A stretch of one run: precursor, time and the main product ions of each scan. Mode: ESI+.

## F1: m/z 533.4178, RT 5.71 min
m/z	intensidade
181.163	100.0
153.133	49.3
171.143	43.7
199.172	42.1
163.152	34.1
135.121	16.7
139.117	14.5
107.087	9.9
164.155	9.7
81.068	6.6

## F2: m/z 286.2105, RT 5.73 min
m/z	intensidade
175.068	100.0
186.059	86.1
188.074	72.6
176.074	33.0
147.076	27.4
146.067	25.1
184.082	21.9
162.057	15.8
173.087	15.4
200.074	14.0

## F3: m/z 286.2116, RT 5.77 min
m/z	intensidade
175.068	100.0
186.059	94.9
146.068	19.9
187.063	19.9
284.344	16.6
147.071	16.2
174.053	12.3
188.070	12.3
159.077	11.9
202.094	11.9

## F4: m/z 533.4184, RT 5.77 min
m/z	intensidade
181.164	100.0
153.133	88.6
163.153	70.9
199.173	43.8
171.142	39.4
135.120	26.9
164.157	13.2
123.118	12.0
172.146	9.5
108.092	9.0

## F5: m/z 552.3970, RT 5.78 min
m/z	intensidade
409.297	100.0
357.192	85.4
211.134	62.5
385.227	31.1
171.142	17.1
239.164	13.5
410.301	10.9
169.057	9.7
163.154	9.3
153.130	7.8

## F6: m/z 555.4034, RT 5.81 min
m/z	intensidade
409.296	100.0
357.191	78.2
211.137	64.0
385.225	32.9
410.301	30.6
239.165	25.1
358.193	16.6
169.051	14.2
187.067	14.2
286.178	10.0

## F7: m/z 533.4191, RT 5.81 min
m/z	intensidade
181.160	100.0
163.152	54.4
171.142	46.4
153.129	38.4
135.123	25.3
199.176	17.3
83.091	15.8
182.172	15.5
97.068	13.5
111.090	13.0

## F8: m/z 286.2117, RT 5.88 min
m/z	intensidade
175.064	100.0
186.057	79.9
188.072	52.4
147.071	24.4
187.066	22.6
202.092	21.3
142.072	19.5
190.089	19.5
176.068	17.7
123.062	16.5

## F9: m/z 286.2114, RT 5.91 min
m/z	intensidade
186.061	100.0
175.067	72.4
146.067	20.8
187.061	18.5
147.084	17.7
159.069	12.8
164.084	10.9
185.096	10.6
149.062	9.8
148.075	9.4

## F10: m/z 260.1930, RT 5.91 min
m/z	intensidade
175.068	100.0
176.069	58.9
146.065	53.7
159.073	52.2
184.083	27.6
162.057	23.1
188.074	21.6
189.080	17.9
258.182	14.9

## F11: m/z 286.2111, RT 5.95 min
m/z	intensidade
175.064	100.0
186.061	83.0
174.062	41.1
176.071	34.8
146.061	27.7
160.083	24.1
188.086	22.0
177.060	20.6
130.074	19.9
283.109	19.9

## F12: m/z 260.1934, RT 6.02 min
m/z	intensidade
175.070	100.0
130.074	36.0
188.076	32.3
154.068	26.7
146.058	20.5
159.069	19.3
258.169	17.4
186.051	14.3

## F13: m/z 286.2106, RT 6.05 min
m/z	intensidade
175.068	100.0
186.059	56.4
188.079	44.2
256.166	26.6
176.078	24.5
189.081	19.7
147.066	18.1
197.087	16.5
159.063	16.0
216.102	15.4

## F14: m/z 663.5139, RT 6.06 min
m/z	intensidade
495.273	100.0
551.327	54.6
439.220	32.9
383.151	25.1
607.401	24.6
496.279	20.6
552.336	15.7
608.402	13.4
440.215	11.1
216.918	9.4

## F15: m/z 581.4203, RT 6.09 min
m/z	intensidade
385.226	100.0
435.313	83.0
239.169	77.7
563.370	57.1
169.045	29.5
564.410	21.4
386.234	20.5
237.140	19.6
242.172	19.6
411.215	19.6

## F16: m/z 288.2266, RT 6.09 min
m/z	intensidade
286.179	100.0
175.066	98.5
186.061	80.6
188.080	25.0
230.125	21.4
147.074	16.8
202.094	16.3
159.077	15.8
187.066	15.3
172.083	14.8

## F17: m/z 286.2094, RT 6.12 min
m/z	intensidade
175.069	100.0
186.063	89.8
159.072	27.9
184.083	25.2
146.066	23.1
254.181	23.1
188.074	19.0
200.086	19.0
130.067	17.0
142.072	17.0

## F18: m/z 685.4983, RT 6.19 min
m/z	intensidade
658.098	100.0
354.938	73.7
553.326	73.7
475.766	57.9
608.494	57.9

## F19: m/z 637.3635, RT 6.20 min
m/z	intensidade
581.252	100.0
525.182	56.1
393.094	49.9
337.029	47.9
582.253	30.4
338.031	16.6
239.055	15.3
583.258	12.3
147.126	11.9
526.181	11.7

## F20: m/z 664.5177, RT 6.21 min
m/z	intensidade
495.269	100.0
551.336	94.8
439.211	83.7
383.147	35.9
496.275	33.8
552.338	27.4
440.212	22.0
661.302	15.6
608.419	14.7
251.051	14.4

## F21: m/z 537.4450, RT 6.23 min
m/z	intensidade
123.126	100.0
315.112	57.1

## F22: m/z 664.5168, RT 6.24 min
m/z	intensidade
495.270	100.0
383.145	55.2
439.211	50.1
551.335	34.1
440.206	30.9
552.336	24.1
607.411	23.9
496.274	22.7
608.407	12.3
328.091	10.3

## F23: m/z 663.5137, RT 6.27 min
m/z	intensidade
495.270	100.0
551.327	76.5
439.207	37.5
496.269	28.8
383.149	28.4
607.400	21.2
552.334	18.0
327.086	12.4
608.406	11.7
384.151	9.7

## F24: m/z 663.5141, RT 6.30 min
m/z	intensidade
495.265	100.0
551.329	83.1
607.391	45.9
439.204	38.9
440.212	33.0
496.272	33.0
552.328	33.0
383.144	27.8
327.078	19.6
384.143	15.5

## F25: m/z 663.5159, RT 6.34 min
m/z	intensidade
495.267	100.0
551.329	86.0
439.205	61.3
552.332	41.0
383.146	36.1
496.274	28.7
607.390	25.8
384.154	14.5
327.079	13.5
440.212	9.8

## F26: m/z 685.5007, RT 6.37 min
m/z	intensidade
496.275	100.0
265.970	97.3
630.896	91.9
229.149	78.4
627.793	67.5
440.216	64.9
466.109	56.7
522.328	54.0
537.352	54.0
539.408	51.4

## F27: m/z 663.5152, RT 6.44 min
m/z	intensidade
495.270	100.0
551.329	68.3
439.208	58.7
607.397	27.5
552.338	27.3
383.148	21.1
496.273	18.0
440.204	13.0
384.152	9.0
327.086	8.1

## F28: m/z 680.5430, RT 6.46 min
m/z	intensidade
551.334	100.0
607.403	68.8
495.274	42.6
552.340	34.4
663.461	31.6
383.138	22.1
439.219	18.4
608.418	17.2
161.085	11.1
426.818	11.1

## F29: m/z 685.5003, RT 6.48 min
m/z	intensidade
496.280	100.0
638.910	78.7
553.342	64.0
564.490	64.0
179.118	55.8
439.225	52.5
600.125	37.7
609.420	36.1
441.186	34.4
500.763	34.4

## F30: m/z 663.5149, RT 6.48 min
m/z	intensidade
495.267	100.0
551.332	88.6
439.205	61.2
607.395	32.2
383.142	30.6
327.081	29.6
496.273	27.1
552.340	19.6
440.208	18.3
384.151	15.1

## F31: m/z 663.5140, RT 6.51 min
m/z	intensidade
495.270	100.0
439.202	50.5
551.331	49.3
383.146	33.4
496.276	23.3
607.393	20.8
552.332	20.7
440.206	12.9
608.400	12.7
327.080	11.1

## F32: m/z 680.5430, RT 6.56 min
m/z	intensidade
495.263	100.0
607.389	52.6
551.334	50.2
663.449	44.7
439.205	31.6
552.322	22.5
608.403	20.9
440.201	15.0
496.271	14.2
365.192	13.8

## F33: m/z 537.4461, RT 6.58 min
m/z	intensidade
535.831	100.0
258.148	80.9
257.176	69.1
333.044	66.7
235.150	64.3
393.215	64.3
121.076	54.8
232.130	54.8
369.223	45.2

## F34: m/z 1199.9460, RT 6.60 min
m/z	intensidade
537.399	100.0
538.399	28.6
685.438	16.1
539.398	6.2
686.445	5.0

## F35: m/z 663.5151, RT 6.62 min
m/z	intensidade
495.270	100.0
551.332	51.5
439.207	46.2
383.142	28.6
607.397	28.0
496.276	22.5
552.339	16.0
608.400	15.8
327.077	11.1
440.211	8.7

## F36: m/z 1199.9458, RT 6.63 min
m/z	intensidade
537.400	100.0
538.400	23.5
685.439	13.1
686.445	6.3
539.401	5.1

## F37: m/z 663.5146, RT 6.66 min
m/z	intensidade
495.267	100.0
551.332	87.9
439.209	56.7
496.275	34.9
552.338	32.0
383.145	30.2
607.397	26.8
608.398	26.0
440.214	19.3
327.089	18.4

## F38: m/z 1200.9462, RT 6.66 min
m/z	intensidade
537.401	100.0
538.403	27.4
685.444	14.9
539.403	8.3
686.445	6.1

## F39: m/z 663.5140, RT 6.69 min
m/z	intensidade
495.268	100.0
551.330	71.9
439.205	68.1
496.267	44.8
383.148	40.0
607.395	33.2
552.337	30.6
608.403	13.6
440.207	11.7
384.142	9.0

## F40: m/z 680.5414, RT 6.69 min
m/z	intensidade
495.272	100.0
551.329	64.2
607.396	47.8
439.206	34.5
496.279	20.5
608.405	20.5
383.149	18.8
552.333	15.7
440.203	13.6
441.253	12.3

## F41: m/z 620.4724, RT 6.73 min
m/z	intensidade
240.966	100.0
577.333	78.6
411.152	60.3
409.139	37.4
242.964	35.1
578.343	29.0
579.349	28.2
363.308	26.7
412.146	26.7
123.940	22.9

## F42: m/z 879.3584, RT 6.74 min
m/z	intensidade
471.109	100.0
473.109	36.2
217.110	28.3
472.116	20.1
172.121	13.2
286.042	11.4
474.112	11.4
288.032	6.0
422.838	6.0
475.114	5.3

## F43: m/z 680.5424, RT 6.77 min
m/z	intensidade
551.332	100.0
495.269	69.2
607.394	56.1
439.205	53.2
383.149	37.5
496.275	35.0
663.452	29.1
553.334	26.2
440.210	25.7
552.330	20.7

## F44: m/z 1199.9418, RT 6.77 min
m/z	intensidade
537.399	100.0
538.400	23.9
685.436	10.0
539.400	7.4
686.442	4.3

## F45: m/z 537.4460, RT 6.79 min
m/z	intensidade
369.207	100.0
258.148	45.1
213.132	43.1
254.251	43.1
370.203	41.2

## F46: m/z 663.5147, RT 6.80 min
m/z	intensidade
495.266	100.0
439.206	74.2
551.332	66.2
383.145	37.4
496.263	29.1
607.396	24.4
552.341	21.5
608.401	16.1
440.213	14.1
327.081	7.5

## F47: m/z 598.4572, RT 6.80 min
m/z	intensidade
596.293	100.0
144.077	31.0
537.410	31.0
145.088	28.4
289.201	26.7
497.292	26.7
95.088	25.9
557.423	25.0
81.077	24.1
500.391	21.5

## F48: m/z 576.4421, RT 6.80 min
m/z	intensidade
116.022	100.0
144.084	88.0
446.193	82.0
243.114	70.0
549.566	66.0
240.963	64.0
422.090	64.0
543.262	64.0
118.099	58.0
471.338	52.0

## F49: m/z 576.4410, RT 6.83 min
m/z	intensidade
177.119	100.0
188.104	74.1
144.084	63.0
147.099	57.4
100.023	51.8
422.247	48.2
537.333	48.2
275.143	42.6
116.017	38.9
244.000	38.9

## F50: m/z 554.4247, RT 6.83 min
m/z	intensidade
551.634	100.0
145.104	82.9
259.143	57.4
440.302	53.2
552.356	36.2
551.326	34.0

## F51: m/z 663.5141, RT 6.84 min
m/z	intensidade
495.266	100.0
551.329	72.0
439.203	66.9
552.328	33.2
496.278	29.1
607.399	27.5
383.143	26.5
440.205	25.8
609.400	12.2
608.397	10.4

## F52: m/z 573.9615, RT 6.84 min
m/z	intensidade
144.084	100.0
240.962	76.9
330.270	63.5
532.369	63.5
571.401	59.6
443.290	53.9
89.064	50.0
286.303	46.1
143.023	42.3
215.137	40.4

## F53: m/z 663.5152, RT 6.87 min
m/z	intensidade
495.266	100.0
551.330	97.9
439.204	56.6
496.270	34.2
607.392	29.7
552.331	22.3
383.141	18.9
327.085	17.2
440.211	12.7
384.146	10.1

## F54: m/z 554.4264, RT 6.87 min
m/z	intensidade
379.235	100.0
211.080	97.2
437.284	77.1
436.231	60.0
464.183	60.0
272.169	57.1
441.278	57.1
552.488	42.9
244.139	40.0
551.520	40.0

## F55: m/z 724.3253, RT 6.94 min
m/z	intensidade
685.443	100.0
683.242	67.5
686.447	30.6
685.240	23.5
684.245	14.9
686.235	12.6
667.209	8.6
415.112	6.1
359.056	4.8
669.221	4.4

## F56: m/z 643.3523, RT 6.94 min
m/z	intensidade
375.194	100.0
200.134	59.1
336.196	54.5
589.233	52.3
187.115	47.7
435.265	47.7
284.282	45.5
640.560	45.5
538.392	43.2
286.182	40.9

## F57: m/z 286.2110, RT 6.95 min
m/z	intensidade
186.062	100.0
175.069	75.1
221.089	24.9
161.054	17.1
200.080	15.5
188.074	15.0
147.077	14.0
160.044	14.0
198.101	14.0
177.095	13.5

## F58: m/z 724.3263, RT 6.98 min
m/z	intensidade
685.443	100.0
683.238	97.3
685.235	38.8
684.243	29.6
686.446	29.3
415.110	9.7
667.205	9.4
279.115	7.0
686.248	6.0
333.043	5.6

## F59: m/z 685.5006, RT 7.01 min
m/z	intensidade
643.297	100.0
644.301	48.9
173.084	30.6
418.197	20.6
496.250	20.6
265.160	20.0
681.054	20.0
258.149	18.3
313.191	17.8
371.143	17.2

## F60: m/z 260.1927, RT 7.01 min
m/z	intensidade
175.069	100.0
147.070	95.9
176.067	56.5
186.074	32.3
159.080	31.3
174.053	29.3
188.074	28.3
203.101	25.2
146.065	24.2
172.083	24.2

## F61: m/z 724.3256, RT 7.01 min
m/z	intensidade
685.436	100.0
683.235	82.6
684.233	43.3
686.443	38.5
685.232	37.0
667.203	16.0
686.237	9.5
359.055	9.2
226.954	9.0
399.097	7.9

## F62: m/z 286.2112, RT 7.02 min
m/z	intensidade
188.078	100.0
186.066	85.8
175.067	81.1
189.080	45.3
187.070	31.8
183.068	29.7
172.073	23.6
159.069	22.3
158.057	21.6
156.084	20.3

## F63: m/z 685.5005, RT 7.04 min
m/z	intensidade
173.087	100.0
637.910	61.5
644.299	48.7
158.972	43.6
643.299	42.3
683.537	39.7
147.084	35.9
293.138	35.9
229.139	33.3
325.284	33.3

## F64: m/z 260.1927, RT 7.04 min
m/z	intensidade
175.068	100.0
147.067	36.9
146.060	29.1
188.082	28.5
220.130	20.7
176.075	19.6
160.079	17.3
159.075	16.8
214.128	16.2
171.907	15.6

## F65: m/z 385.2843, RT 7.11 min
m/z	intensidade
273.125	100.0
160.999	68.7
102.018	24.5
274.128	15.8
275.124	8.4
118.979	6.5
162.994	4.4
161.997	3.2

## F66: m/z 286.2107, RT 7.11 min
m/z	intensidade
186.060	100.0
175.067	85.4
187.071	25.7
172.082	24.9
159.076	21.4
188.072	19.7
202.091	17.8
189.080	15.6
146.065	14.8
174.058	14.0

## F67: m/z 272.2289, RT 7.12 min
m/z	intensidade
270.188	100.0
172.082	95.0
159.073	70.9
184.079	52.3
185.090	33.2
175.061	23.6
142.072	23.1
168.092	20.1
258.189	19.1
217.030	16.1

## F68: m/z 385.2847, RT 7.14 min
m/z	intensidade
273.125	100.0
160.999	44.7
102.016	21.3
274.127	11.9
275.120	8.8
118.978	6.9
161.998	4.3
162.995	3.5

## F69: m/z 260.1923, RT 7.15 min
m/z	intensidade
175.068	100.0
186.061	36.4
188.077	24.5
176.074	13.9
146.065	13.0
147.073	10.3
172.083	10.1
258.158	10.1
79.053	9.8
162.057	9.8

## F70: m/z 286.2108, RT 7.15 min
m/z	intensidade
186.059	100.0
175.067	63.9
188.073	29.1
176.072	19.1
187.060	14.1
201.078	13.1
160.075	12.6
189.077	12.4
284.215	12.2
226.125	10.0

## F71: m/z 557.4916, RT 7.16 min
m/z	intensidade
554.374	100.0
554.592	97.0
555.365	97.0
196.104	91.0
301.115	87.9
555.530	81.9
197.983	78.8
555.891	72.7

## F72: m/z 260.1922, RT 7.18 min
m/z	intensidade
175.067	100.0
188.074	32.3
147.068	21.9
146.064	15.3
176.072	15.1
186.090	14.1
158.057	8.3
160.067	8.0
118.072	7.8
159.074	7.5

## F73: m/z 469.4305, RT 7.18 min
m/z	intensidade
172.120	100.0
116.058	71.9
92.901	29.1
122.102	29.1
125.128	29.1
450.350	22.3
333.196	13.6

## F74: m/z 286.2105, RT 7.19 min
m/z	intensidade
175.066	100.0
186.058	59.1
188.075	31.6
187.058	20.1
147.075	18.7
159.066	18.4
176.074	10.5
189.080	10.3
202.085	8.9
130.060	7.4

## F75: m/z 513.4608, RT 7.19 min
m/z	intensidade
172.122	100.0
260.170	59.4
283.270	44.9
511.431	44.9
296.290	43.5
173.087	40.6
116.058	39.1
332.184	39.1
233.161	36.2
510.480	31.9

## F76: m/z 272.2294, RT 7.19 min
m/z	intensidade
270.189	100.0
159.072	76.7
184.078	74.3
172.078	31.8
185.083	24.5
173.083	23.7
168.084	20.8
186.107	17.5
198.099	16.7
200.078	15.5

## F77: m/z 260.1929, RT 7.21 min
m/z	intensidade
175.069	100.0
147.071	48.9
176.073	30.2
188.075	24.3
146.066	13.5
200.077	12.1
133.058	10.1
159.069	9.4
169.086	9.0
174.062	9.0

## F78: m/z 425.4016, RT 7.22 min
m/z	intensidade
423.324	100.0
407.305	14.7
277.008	13.1
366.242	11.4
391.247	10.2
217.172	9.4
408.286	8.6

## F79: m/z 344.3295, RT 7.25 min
m/z	intensidade
328.273	100.0
329.274	78.9
245.182	32.9
258.184	25.5
175.059	23.6
244.174	21.7
301.238	19.9
342.243	18.0
228.147	16.1
230.163	15.5

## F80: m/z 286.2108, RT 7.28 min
m/z	intensidade
175.069	100.0
186.058	98.3
159.069	50.9
146.062	42.1
176.072	41.5
202.090	38.0
147.071	35.7
198.092	30.4
187.052	28.1
188.073	26.9

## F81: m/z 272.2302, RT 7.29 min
m/z	intensidade
270.188	100.0
184.080	79.0
172.077	71.7
159.073	66.5
168.081	61.9
185.086	59.2
175.063	41.5
186.102	19.1
199.095	17.8
147.075	15.8

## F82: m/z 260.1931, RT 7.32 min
m/z	intensidade
175.067	100.0
146.064	28.4
188.071	27.6
176.073	21.0
131.071	17.7
172.070	15.6
147.073	14.8
133.071	14.4
186.072	14.4
177.076	13.6

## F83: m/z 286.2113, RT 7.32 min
m/z	intensidade
186.060	100.0
175.067	75.0
188.078	36.6
184.082	31.5
146.063	30.1
202.089	25.5
200.167	18.1
158.056	15.7
284.336	13.9
174.058	13.0

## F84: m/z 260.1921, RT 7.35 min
m/z	intensidade
175.065	100.0
188.070	47.2
159.068	17.9
147.073	17.0
176.063	17.0
130.065	16.2
146.061	16.2
145.057	11.9
132.044	11.5
105.050	10.2

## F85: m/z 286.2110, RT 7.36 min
m/z	intensidade
186.058	100.0
175.066	61.2
188.076	25.3
176.076	13.5
159.068	13.1
184.082	13.1
201.079	13.1
146.065	11.0
202.092	11.0
200.077	10.2

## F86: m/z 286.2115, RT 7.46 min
m/z	intensidade
175.069	100.0
146.067	37.8
188.080	34.6
186.055	32.3
158.056	27.6
184.082	27.6
214.109	27.6
147.071	26.8
159.084	26.0
201.083	26.0

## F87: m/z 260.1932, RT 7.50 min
m/z	intensidade
175.069	100.0
159.068	48.6
188.075	48.6
147.074	32.9
186.060	30.2
258.143	23.3
245.126	21.2
122.102	19.9
214.110	17.1
189.089	14.4

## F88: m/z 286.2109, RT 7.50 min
m/z	intensidade
175.066	100.0
186.058	64.8
146.065	22.0
190.089	20.8
198.099	20.8
184.074	20.1
202.084	20.1
147.073	15.1
176.085	14.5
258.169	13.2

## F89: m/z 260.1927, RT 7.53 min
m/z	intensidade
175.068	100.0
176.068	50.5
147.076	42.7
146.073	40.8
159.076	31.1
186.094	24.3
188.075	24.3
244.169	24.3
158.065	23.3
200.105	23.3

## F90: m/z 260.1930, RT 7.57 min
m/z	intensidade
175.066	100.0
172.081	55.5
200.067	33.7
258.137	30.0
189.082	28.2
188.061	27.3
203.090	27.3
176.064	26.4
184.082	26.4
147.071	25.5

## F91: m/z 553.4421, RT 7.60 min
m/z	intensidade
313.183	100.0
314.189	17.6
551.630	9.4
551.391	8.8
315.178	8.2
485.430	5.1
312.050	4.5
263.212	4.3
550.475	4.3
550.609	4.1

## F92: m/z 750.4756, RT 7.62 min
m/z	intensidade
709.380	100.0
711.382	43.7
710.382	26.9
712.384	12.2
693.333	8.7
667.219	8.5
694.360	8.1
669.239	7.9
671.237	7.7
615.489	6.8

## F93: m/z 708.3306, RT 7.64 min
m/z	intensidade
667.238	100.0
669.233	31.2
333.066	23.0
668.239	21.5
670.237	10.0
613.153	9.9
687.271	9.9
651.204	9.7
385.079	8.0
415.125	7.8

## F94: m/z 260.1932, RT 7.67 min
m/z	intensidade
175.066	100.0
146.065	51.6
176.067	34.2
186.091	32.6
147.076	29.9
107.053	21.2
188.077	20.1
130.067	15.8
174.066	15.8
190.090	15.2

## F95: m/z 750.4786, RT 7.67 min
m/z	intensidade
709.383	100.0
711.387	55.0
710.381	38.0
712.392	9.2
693.361	8.7
433.149	6.8
176.069	6.5
331.156	5.6
694.381	5.1
521.222	4.9

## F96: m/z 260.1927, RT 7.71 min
m/z	intensidade
175.067	100.0
258.149	29.7
189.081	22.2
147.076	18.4
186.099	17.8
187.061	14.6
174.053	14.1
176.065	14.1
172.091	12.4
188.083	12.4

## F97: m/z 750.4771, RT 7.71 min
m/z	intensidade
709.382	100.0
711.382	69.0
710.388	36.9
712.377	13.2
693.333	9.9
273.170	7.1
447.218	5.5
615.505	5.0
265.191	4.6
708.286	4.4

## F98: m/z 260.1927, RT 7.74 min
m/z	intensidade
188.076	100.0
175.069	95.0
189.084	57.6
159.072	46.5
187.096	34.4
158.066	31.3
147.076	28.3
186.065	28.3
234.135	27.3
173.113	21.2

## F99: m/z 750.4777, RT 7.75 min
m/z	intensidade
709.387	100.0
711.387	54.1
710.392	36.6
693.356	19.2
695.363	15.3
712.378	12.1
713.419	6.5
351.069	6.3
694.355	5.8
504.178	5.5

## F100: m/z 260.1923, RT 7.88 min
m/z	intensidade
175.067	100.0
176.071	56.0
146.064	49.2
189.079	39.4
188.066	38.6
186.064	37.1
119.070	24.2
132.087	24.2
232.041	20.4
159.075	18.9

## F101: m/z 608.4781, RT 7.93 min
m/z	intensidade
443.246	100.0
299.191	67.7
566.276	67.7
197.981	64.7
255.063	61.8
335.064	50.0
605.409	44.1

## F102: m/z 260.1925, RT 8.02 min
m/z	intensidade
175.067	100.0
186.065	40.8
146.065	34.1
188.083	24.4
93.060	22.2
147.073	19.3
202.094	18.5
258.169	17.0
162.065	15.6
176.075	14.8

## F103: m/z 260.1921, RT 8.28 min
m/z	intensidade
175.066	100.0
168.092	22.9
214.118	20.6
135.056	20.0
147.068	18.8
158.065	17.1
159.060	16.5
258.280	16.5
146.071	15.9
176.064	15.9

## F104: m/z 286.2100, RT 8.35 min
m/z	intensidade
186.059	100.0
175.064	67.4
202.083	43.7
284.303	34.1
173.078	25.9
188.064	21.5
172.090	20.7
200.068	20.7
216.110	20.0
176.059	19.3

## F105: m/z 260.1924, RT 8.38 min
m/z	intensidade
175.066	100.0
146.073	36.7
186.056	36.0
176.072	26.7
161.068	22.7
104.053	19.3
185.096	19.3
130.060	18.7
202.090	18.7
158.063	18.0

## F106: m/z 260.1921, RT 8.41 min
m/z	intensidade
175.063	100.0
188.070	51.8
146.068	45.6
159.074	42.5
162.071	25.4
147.063	23.3
246.115	19.2
229.042	16.6
133.064	15.5
258.172	15.0

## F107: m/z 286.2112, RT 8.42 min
m/z	intensidade
186.059	100.0
159.073	39.3
175.069	25.5
202.087	21.7
187.061	15.4
198.093	13.5
184.082	11.6
214.124	11.2
176.060	10.9
177.042	10.5

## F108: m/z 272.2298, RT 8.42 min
m/z	intensidade
184.080	100.0
270.188	70.5
172.084	56.5
185.088	26.2
159.074	24.8
160.075	22.4
154.083	14.9
176.077	12.1
186.094	11.2
200.104	11.2

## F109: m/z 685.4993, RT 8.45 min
m/z	intensidade
158.972	100.0
90.981	48.6
678.127	40.3
440.220	34.7
496.292	31.9
552.318	31.9
553.307	31.9
683.066	30.5
665.456	29.2
302.942	27.8

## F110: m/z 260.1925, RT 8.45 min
m/z	intensidade
175.068	100.0
185.955	30.1
146.065	25.7
147.071	25.7
186.059	25.7
187.069	25.7
172.074	18.6
188.072	18.6
159.080	15.0

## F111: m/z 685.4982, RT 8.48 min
m/z	intensidade
495.258	100.0
610.349	67.2
553.346	62.3
283.303	57.4
226.955	55.7
159.125	52.5
496.261	49.2
242.936	47.5
376.461	45.9
159.971	44.3

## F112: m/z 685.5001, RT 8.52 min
m/z	intensidade
553.321	100.0
496.261	89.5
440.212	70.9
495.265	54.6
552.331	53.5
177.043	44.2
610.403	41.8
479.163	37.2
122.095	36.0
383.136	34.9

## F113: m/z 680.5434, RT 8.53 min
m/z	intensidade
607.394	100.0
495.269	99.8
551.335	70.5
552.335	56.6
439.209	48.7
496.270	38.1
383.147	26.0
663.447	23.8
608.392	20.0
363.174	15.6

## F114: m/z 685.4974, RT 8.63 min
m/z	intensidade
354.300	100.0
354.816	100.0
609.404	93.1
297.289	86.2
498.269	79.3
608.428	69.0
497.280	44.8

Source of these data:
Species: Pseudomonas aeruginosa
MS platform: microTOF LC
Sample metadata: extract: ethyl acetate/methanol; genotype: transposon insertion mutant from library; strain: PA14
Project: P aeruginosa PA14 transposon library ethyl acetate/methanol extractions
